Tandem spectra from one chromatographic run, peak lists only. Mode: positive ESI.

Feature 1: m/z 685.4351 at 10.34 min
LOW (up to 10%): [294.937	344.853	352.877	167.051	217.075	208.883	298.008	269.997	132.988	198.966	200.007	227.951	176.062]
MID (10 to 30%): [683.434	617.520	617.494	618.506	158.965	239.094	218.917]
HIGH (over 30%): [685.432	216.922	226.954]

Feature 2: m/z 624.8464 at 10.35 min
LOW (up to 10%): [455.989	393.981	414.991	541.012	352.891	621.849	477.990	156.986	539.942	200.942	477.962	476.000	148.928	457.973	404.105	349.959	245.939	248.969	329.976]
MID (10 to 30%): [218.913	623.036	540.004	621.948	411.995]
HIGH (over 30%): [622.030	226.951	216.921	158.963]

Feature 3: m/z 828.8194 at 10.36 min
LOW (up to 10%): [284.892	227.952	286.906	362.890	430.930	162.050	378.908	404.922	354.901	292.954	226.886	556.876	131.154	407.032	430.909	353.894	218.885]
MID (10 to 30%): [352.903	420.874	294.940	158.962	218.925	216.893	422.880	352.871	362.918]
HIGH (over 30%): [226.950	216.923]

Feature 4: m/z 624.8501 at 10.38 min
LOW (up to 10%): [393.977	218.919	475.996	622.949	270.977	477.965	621.891	413.984	541.014	455.975	161.011	415.970	415.860	415.997]
MID (10 to 30%): [623.030	540.013	621.951]
HIGH (over 30%): [622.026	226.950	216.920	158.966]

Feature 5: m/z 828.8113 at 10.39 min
LOW (up to 10%): [227.954	430.907	294.921	422.873	218.885	354.969	488.868	284.904	200.961	216.880	135.002	353.899	294.948	490.860	352.865	421.823]
MID (10 to 30%): [216.918	158.964	352.899	420.885	362.926	354.899	218.916]
HIGH (over 30%): [226.950]

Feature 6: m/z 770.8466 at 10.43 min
LOW (up to 10%): [430.915	216.921]
MID (10 to 30%): [158.959	362.925	294.936]
HIGH (over 30%): [226.951]

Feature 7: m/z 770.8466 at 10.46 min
LOW (up to 10%): [294.933	430.909	227.954]
MID (10 to 30%): [158.964	362.922]
HIGH (over 30%): [226.950]

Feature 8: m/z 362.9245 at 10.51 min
LOW (up to 10%): [158.937	360.349	361.208	159.968	166.983]
MID (10 to 30%): [226.951	361.141]
HIGH (over 30%): [158.963]

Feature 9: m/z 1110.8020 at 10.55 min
LOW (up to 10%): [836.666	500.900	216.919	430.846	420.909	270.983	326.939	437.192	498.852	269.944	356.044	558.852	629.901	208.864]
MID (10 to 30%): [498.901	566.891	294.934	634.877	702.874	158.962	200.949	226.902]
HIGH (over 30%): [226.949	430.914	362.927]

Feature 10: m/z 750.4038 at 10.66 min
LOW (up to 10%): [709.250	693.343	270.975]
MID (10 to 30%): [712.378	226.949]
HIGH (over 30%): [709.378	711.381	710.383]

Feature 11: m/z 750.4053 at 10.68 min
LOW (up to 10%): [226.949]
MID (10 to 30%): [712.378]
HIGH (over 30%): [709.379	711.380	710.386]

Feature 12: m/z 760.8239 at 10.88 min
LOW (up to 10%): [294.942	284.958	336.926	217.072	420.931	420.870	406.954	626.922	284.904	295.942	226.898	162.042	307.110	216.870	184.073	217.920	441.977	149.027	348.975	409.120]
MID (10 to 30%): [218.918	200.949	354.891	352.895	362.918]
HIGH (over 30%): [226.952	216.923	158.964]

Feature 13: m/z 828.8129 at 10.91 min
LOW (up to 10%): [264.271	280.995	176.059	354.904	134.990	422.858	284.986	488.961	353.031	270.965	300.976	200.964	200.938	326.993	491.294	216.878]
MID (10 to 30%): [352.896	294.936	362.928	430.914	158.966	218.921	420.882]
HIGH (over 30%): [226.951	216.925]

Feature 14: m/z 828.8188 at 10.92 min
LOW (up to 10%): [158.967	420.885	362.935	294.938	488.856	218.918	420.850	354.902	353.032	243.927	189.052	176.033	761.025	147.985]
MID (10 to 30%): [352.881	200.952]
HIGH (over 30%): [226.951	216.926]

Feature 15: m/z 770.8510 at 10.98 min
LOW (up to 10%): [294.934	430.907]
MID (10 to 30%): [362.921	158.961]
HIGH (over 30%): [226.950]

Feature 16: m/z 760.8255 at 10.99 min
LOW (up to 10%): [362.916	200.917	176.065	294.922	420.876	282.987	354.854	241.075	123.043	422.884	559.395	218.078	226.876	633.002	341.014	378.978]
MID (10 to 30%): [218.916	200.950	352.895]
HIGH (over 30%): [226.950	216.919	158.962]

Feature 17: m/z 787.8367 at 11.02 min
LOW (up to 10%): [175.034	271.980	162.054	244.981	280.998	312.022	308.901	590.349	430.927	242.930	216.918	311.009	308.006	313.008	247.014]
MID (10 to 30%): [158.965	362.931	176.067	243.942	176.038	312.050	200.950]
HIGH (over 30%): [226.951]

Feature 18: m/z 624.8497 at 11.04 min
LOW (up to 10%): [455.989	352.885	413.984	311.966	213.008	215.065	457.977	455.923	558.018	415.971	176.059	351.945	416.959	355.155	477.996	475.993	357.196	365.976	200.950]
MID (10 to 30%): [218.912	540.006	216.893	621.909]
HIGH (over 30%): [622.035	226.950	216.925	158.964	623.035]

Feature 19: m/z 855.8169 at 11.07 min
LOW (up to 10%): [311.000	227.956	216.932	518.986	379.910	120.984	311.992	853.677	347.134	228.948	315.002	297.921	624.807	380.956	437.197	200.941]
MID (10 to 30%): [158.963	312.035	176.060	243.945	851.685	362.927	270.972	243.923	852.685	294.942	218.926]
HIGH (over 30%): [226.952]

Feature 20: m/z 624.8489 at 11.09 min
LOW (up to 10%): [218.919	540.997	311.969	228.954	200.952	331.952	162.047	621.431	281.005	520.017	147.006	558.026	309.943	479.004	539.915	352.890]
MID (10 to 30%): [540.015	217.074	393.959	176.061	477.992	539.968	475.969]
HIGH (over 30%): [622.027	226.948	216.921	158.963	623.030]

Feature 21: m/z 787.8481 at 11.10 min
LOW (up to 10%): [218.923	362.918	175.961	176.071	315.149	120.983	270.972	311.915	378.999	222.915	311.018	447.906	379.926	311.990	161.017	175.037	341.958	216.917	256.959	310.926	254.912	297.995]
MID (10 to 30%): [243.931	158.964	430.909	200.937]
HIGH (over 30%): [226.952	312.039]

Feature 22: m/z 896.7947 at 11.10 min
LOW (up to 10%): [284.908	158.940	354.888	556.856	421.872	488.892	218.914	498.888	226.882	430.891	268.014	604.318	825.679	298.010	249.116	336.920	268.954]
MID (10 to 30%): [352.897	158.960	420.879	362.922	294.941	216.934	216.912	430.920	270.982	200.946]
HIGH (over 30%): [226.950]

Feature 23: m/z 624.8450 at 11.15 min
LOW (up to 10%): [218.919	393.974	200.948	413.975	558.010	134.986	393.951	477.984	475.979	218.076	539.939]
MID (10 to 30%): [158.963	216.921	540.010	622.998	623.037]
HIGH (over 30%): [622.023	226.951]

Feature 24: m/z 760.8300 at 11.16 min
LOW (up to 10%): [176.072	362.926	184.077	135.004	312.034	420.862	286.028	298.030	284.898	420.893	299.061	354.972	336.933	357.210	354.890	242.902	489.018	420.836	422.929]
MID (10 to 30%): [218.916	352.890	200.953	158.961	270.970	294.939]
HIGH (over 30%): [226.949	216.922]

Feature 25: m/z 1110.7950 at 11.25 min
LOW (up to 10%): [312.045	770.855	270.980	431.902	158.960	420.861	433.962	430.837	706.967	226.885	241.057	448.900	771.842	906.098	363.929	516.002	770.808	566.808	461.040]
MID (10 to 30%): [498.851	294.933	634.881	702.838]
HIGH (over 30%): [226.951	362.927	430.914	566.889	498.912]

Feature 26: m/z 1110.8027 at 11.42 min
LOW (up to 10%): [770.797	702.826	294.940	364.931	420.889	290.966	704.863	556.858	729.905	353.056	163.006	635.908	838.849]
MID (10 to 30%): [634.875	430.854	702.882	362.863	270.974	294.907	770.843]
HIGH (over 30%): [226.953	430.911	362.927	498.908	566.899]

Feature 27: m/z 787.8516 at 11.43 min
LOW (up to 10%): [294.938	362.926	245.984	310.977	200.942	308.950	311.008	515.894	378.970	256.962	447.891	240.941	598.917	174.949]
MID (10 to 30%): [243.936	312.039	158.962	270.973	176.066	184.069]
HIGH (over 30%): [226.951]

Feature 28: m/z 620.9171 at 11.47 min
MID (10 to 30%): [280.994	291.938	236.928	213.009	373.964	414.984	415.977	200.954	391.976	351.970	543.053	226.103	351.882]
HIGH (over 30%): [540.010	226.952	331.956	455.984	393.973	477.984	557.998	475.992	158.962	216.923	413.973	176.067	135.001	478.973]

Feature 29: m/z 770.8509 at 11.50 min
LOW (up to 10%): [430.906]
MID (10 to 30%): [158.963	294.934	362.928]
HIGH (over 30%): [226.950]

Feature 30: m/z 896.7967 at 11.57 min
LOW (up to 10%): [321.239	270.973	298.023	134.998	218.923	489.033	158.951	579.044	176.065	379.912	475.999	284.962	268.970	328.997	488.965	607.844	200.903	344.934	825.666]
MID (10 to 30%): [420.888	226.921	200.952	352.899	362.912	430.910	216.921	294.940]
HIGH (over 30%): [226.951]

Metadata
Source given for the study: animalia
Mass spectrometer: maXis
Preparation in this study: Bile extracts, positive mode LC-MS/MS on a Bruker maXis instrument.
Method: positive mode LC-MS/MS, maXis
Material: bile
Title: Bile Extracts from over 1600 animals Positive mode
